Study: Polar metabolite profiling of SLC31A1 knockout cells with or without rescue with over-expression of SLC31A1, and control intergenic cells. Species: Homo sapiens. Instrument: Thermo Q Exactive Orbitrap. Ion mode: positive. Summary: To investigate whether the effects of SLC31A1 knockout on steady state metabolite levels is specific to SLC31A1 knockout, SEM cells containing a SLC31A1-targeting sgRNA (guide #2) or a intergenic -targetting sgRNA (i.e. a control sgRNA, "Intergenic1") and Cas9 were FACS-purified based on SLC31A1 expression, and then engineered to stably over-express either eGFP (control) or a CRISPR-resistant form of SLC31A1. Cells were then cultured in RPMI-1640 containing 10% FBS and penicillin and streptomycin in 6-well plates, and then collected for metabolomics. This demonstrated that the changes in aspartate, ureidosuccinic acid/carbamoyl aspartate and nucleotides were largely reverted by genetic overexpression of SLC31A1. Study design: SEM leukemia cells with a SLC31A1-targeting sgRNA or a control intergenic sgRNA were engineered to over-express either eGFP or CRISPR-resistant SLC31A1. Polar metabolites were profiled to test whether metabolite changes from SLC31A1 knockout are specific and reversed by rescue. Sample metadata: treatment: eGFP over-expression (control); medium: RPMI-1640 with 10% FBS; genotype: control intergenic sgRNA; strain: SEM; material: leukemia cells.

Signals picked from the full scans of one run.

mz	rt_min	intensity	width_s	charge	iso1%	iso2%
176.128	6.76	2.0e5	10	-	-	-
431.384	6.76	1.8e5	35	-	-	-
185.201	6.76	1.8e5	16	-	-	-
217.107	6.76	1.8e5	26	-	-	-
160.017	6.76	1.7e5	14	-	-	-
152.057	6.81	1.3e6	13	-	-	-
205.104	6.81	1.0e6	16	-	-	-
145.072	6.81	8.4e5	14	-	-	-
601.335	6.81	5.5e5	14	-	-	-
168.077	6.81	5.3e5	26	-	-	-
82.053	6.81	4.2e5	19	-	-	-
206.077	6.81	3.7e5	30	-	-	-
243.060	6.81	3.6e5	16	-	-	-
177.088	6.81	3.6e5	19	-	-	-
132.095	6.81	3.3e5	13	-	-	-
167.048	6.81	3.1e5	32	-	-	-
175.090	6.81	2.8e5	16	-	-	-
166.122	6.81	2.6e5	13	-	-	-
166.051	6.81	2.4e5	32	-	-	-
174.039	6.81	2.0e5	14	-	-	-
286.661	6.81	1.9e5	10	-	-	-
257.097	6.84	3.5e5	18	-	-	-
147.168	6.84	2.1e5	37	-	-	-
414.006	6.86	2.5e6	6	-	-	-
129.066	6.86	2.0e6	6	-	-	-
92.110	6.86	1.8e6	6	-	-	-
104.107	6.86	1.7e6	6	-	-	-
113.071	6.86	1.7e6	6	-	-	-
440.943	6.86	1.6e6	51	-	-	-
184.072	6.86	1.6e6	16	-	-	-
140.082	6.86	1.4e6	13	-	-	-
154.097	6.86	1.4e6	6	-	-	-
97.076	6.86	1.4e6	6	-	-	-
137.082	6.86	1.2e6	6	-	-	-
220.118	6.86	1.2e6	6	-	-	-
176.113	6.86	1.1e6	6	-	-	-
133.072	6.86	1.1e6	11	-	-	-
215.103	6.86	1.1e6	6	-	-	-
178.097	6.86	1.1e6	6	-	-	-
101.071	6.86	1.1e6	6	-	-	-
